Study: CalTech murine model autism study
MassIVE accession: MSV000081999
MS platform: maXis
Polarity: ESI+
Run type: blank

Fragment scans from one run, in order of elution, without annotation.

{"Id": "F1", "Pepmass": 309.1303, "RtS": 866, "ions": {"82.943": 7,"83.048": 11,"90.976": 7,"140.978": 12,"151.091": 6,"190.970": 6,"205.033": 6,"239.126": 7,"239.921": 14,"243.044": 6,"251.218": 11,"293.282": 8,"307.190": 15,"309.129": 100}}

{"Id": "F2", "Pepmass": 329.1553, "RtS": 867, "ions": {"80.949": 6,"90.973": 13,"134.995": 11,"149.018": 6,"158.964": 8,"190.903": 5,"262.902": 5,"263.882": 17,"284.144": 5,"302.133": 7,"327.048": 5,"327.183": 10,"327.244": 17,"329.157": 100}}

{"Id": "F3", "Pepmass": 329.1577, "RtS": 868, "ions": {"101.073": 5,"220.907": 6,"237.965": 5,"240.271": 8,"263.889": 12,"268.912": 6,"281.905": 7,"286.934": 6,"288.247": 6,"304.910": 6,"327.152": 6,"327.193": 11,"327.247": 14,"329.157": 100}}

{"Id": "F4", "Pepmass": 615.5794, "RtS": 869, "ions": {"160.981": 2,"175.136": 2,"305.882": 2,"470.467": 2,"571.181": 2,"573.361": 5,"594.427": 2,"611.890": 8,"612.111": 2,"612.399": 6,"612.905": 6,"613.409": 3,"613.914": 3,"615.579": 100}}

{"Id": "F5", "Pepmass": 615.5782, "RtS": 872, "ions": {"218.928": 2,"301.056": 2,"324.918": 2,"594.932": 2,"595.423": 2,"610.310": 2,"611.889": 5,"612.385": 4,"612.978": 2,"613.352": 2,"613.395": 2,"613.518": 2,"614.066": 2,"615.581": 100}}

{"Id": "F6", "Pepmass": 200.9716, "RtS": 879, "ions": {"117.973": 6,"132.959": 6,"134.946": 11,"137.962": 6,"155.974": 32,"159.944": 13,"160.945": 6,"161.973": 5,"169.938": 7,"174.987": 6,"177.955": 18,"178.958": 10,"198.979": 6,"200.974": 100}}

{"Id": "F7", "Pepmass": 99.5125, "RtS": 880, "ions": {"87.006": 7,"88.005": 26,"89.002": 4,"92.948": 3,"96.008": 5,"97.010": 100,"98.008": 12}}

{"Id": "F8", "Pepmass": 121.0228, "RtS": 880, "ions": {"78.929": 39,"88.005": 55,"88.022": 47,"91.964": 22,"96.942": 53,"97.012": 100,"102.948": 25,"103.947": 28,"106.012": 42,"107.113": 30,"116.972": 29,"118.966": 71,"119.016": 42,"121.020": 26}}

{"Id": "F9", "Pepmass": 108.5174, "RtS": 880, "ions": {"82.012": 4,"86.007": 11,"87.005": 51,"88.027": 4,"89.010": 4,"90.987": 4,"95.011": 22,"95.031": 3,"96.010": 49,"97.011": 18,"97.943": 4,"98.013": 100,"100.002": 4,"105.012": 4}}

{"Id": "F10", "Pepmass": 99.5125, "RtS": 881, "ions": {"79.000": 3,"87.004": 20,"88.006": 26,"89.004": 5,"96.010": 18,"97.009": 100,"98.008": 10}}

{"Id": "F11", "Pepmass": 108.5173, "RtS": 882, "ions": {"86.006": 26,"87.004": 100,"88.002": 7,"90.943": 7,"94.988": 5,"95.012": 14,"96.010": 84,"97.010": 9,"97.989": 5,"98.013": 75,"99.011": 8,"104.032": 6,"105.021": 5,"106.016": 13}}

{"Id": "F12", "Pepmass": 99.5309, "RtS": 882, "ions": {"77.997": 4,"79.001": 9,"79.014": 5,"87.005": 27,"88.004": 23,"88.024": 7,"89.008": 3,"96.009": 40,"97.010": 100,"98.008": 15}}

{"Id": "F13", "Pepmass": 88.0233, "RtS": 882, "ions": {"77.998": 46,"86.006": 100}}

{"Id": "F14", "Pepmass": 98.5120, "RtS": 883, "ions": {"77.997": 7,"86.006": 7,"87.005": 87,"88.006": 11,"88.024": 10,"90.936": 4,"90.959": 6,"93.034": 5,"95.011": 18,"95.038": 5,"96.010": 100,"96.046": 3,"97.011": 52}}

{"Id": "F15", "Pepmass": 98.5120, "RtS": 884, "ions": {"86.007": 3,"87.004": 68,"95.012": 5,"96.009": 100,"97.010": 19}}

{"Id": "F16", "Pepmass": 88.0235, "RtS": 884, "ions": {"86.007": 100}}

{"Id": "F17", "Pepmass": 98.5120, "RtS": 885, "ions": {"77.997": 5,"82.996": 4,"86.006": 18,"87.004": 84,"87.026": 3,"88.023": 17,"90.948": 7,"95.011": 7,"96.010": 100,"97.009": 22}}

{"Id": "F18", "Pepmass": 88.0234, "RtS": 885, "ions": {"74.940": 53,"77.998": 64,"85.009": 47,"86.007": 100,"88.025": 60}}

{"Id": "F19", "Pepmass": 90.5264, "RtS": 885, "ions": {"79.018": 8,"87.005": 100,"87.078": 3,"87.101": 3,"88.006": 18,"88.023": 68}}

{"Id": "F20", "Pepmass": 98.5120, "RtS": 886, "ions": {"86.006": 5,"87.005": 73,"87.051": 5,"88.024": 3,"90.945": 4,"95.012": 6,"96.009": 100,"97.009": 4}}

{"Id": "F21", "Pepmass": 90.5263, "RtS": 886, "ions": {"79.019": 4,"87.005": 100,"88.023": 57}}

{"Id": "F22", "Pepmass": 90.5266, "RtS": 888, "ions": {"77.997": 4,"79.019": 4,"87.004": 100,"88.006": 6,"88.024": 34}}

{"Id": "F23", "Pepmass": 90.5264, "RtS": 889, "ions": {"79.016": 5,"87.004": 100,"88.024": 19}}

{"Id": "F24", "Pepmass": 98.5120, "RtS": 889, "ions": {"77.996": 4,"86.006": 9,"87.004": 69,"88.006": 4,"90.946": 7,"95.011": 6,"96.009": 100,"97.010": 5}}

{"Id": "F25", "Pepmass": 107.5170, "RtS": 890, "ions": {"77.001": 14,"84.014": 8,"86.006": 83,"87.004": 17,"90.891": 7,"91.955": 6,"93.022": 37,"94.994": 14,"95.012": 100,"96.009": 9,"100.015": 6}}

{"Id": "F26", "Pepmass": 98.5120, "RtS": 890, "ions": {"86.007": 7,"87.004": 81,"90.948": 6,"95.013": 3,"96.009": 100}}

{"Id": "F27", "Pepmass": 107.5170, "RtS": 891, "ions": {"77.997": 19,"79.942": 16,"84.013": 21,"86.007": 100,"87.003": 91,"88.907": 16,"93.021": 66,"95.011": 81,"96.007": 64,"96.107": 13,"97.030": 23,"98.016": 21,"99.018": 22,"104.008": 19}}

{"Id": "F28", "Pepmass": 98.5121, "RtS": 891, "ions": {"86.007": 5,"87.004": 75,"90.948": 5,"95.012": 5,"96.009": 100,"97.010": 3}}

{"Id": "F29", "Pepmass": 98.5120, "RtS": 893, "ions": {"86.007": 6,"87.004": 71,"95.012": 5,"96.009": 100,"97.010": 4}}

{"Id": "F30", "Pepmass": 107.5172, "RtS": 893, "ions": {"77.002": 29,"78.000": 19,"86.007": 92,"87.003": 11,"88.950": 46,"93.021": 22,"93.057": 15,"94.013": 18,"95.011": 100,"96.012": 90,"97.990": 14,"98.012": 32,"102.011": 21,"105.957": 27}}
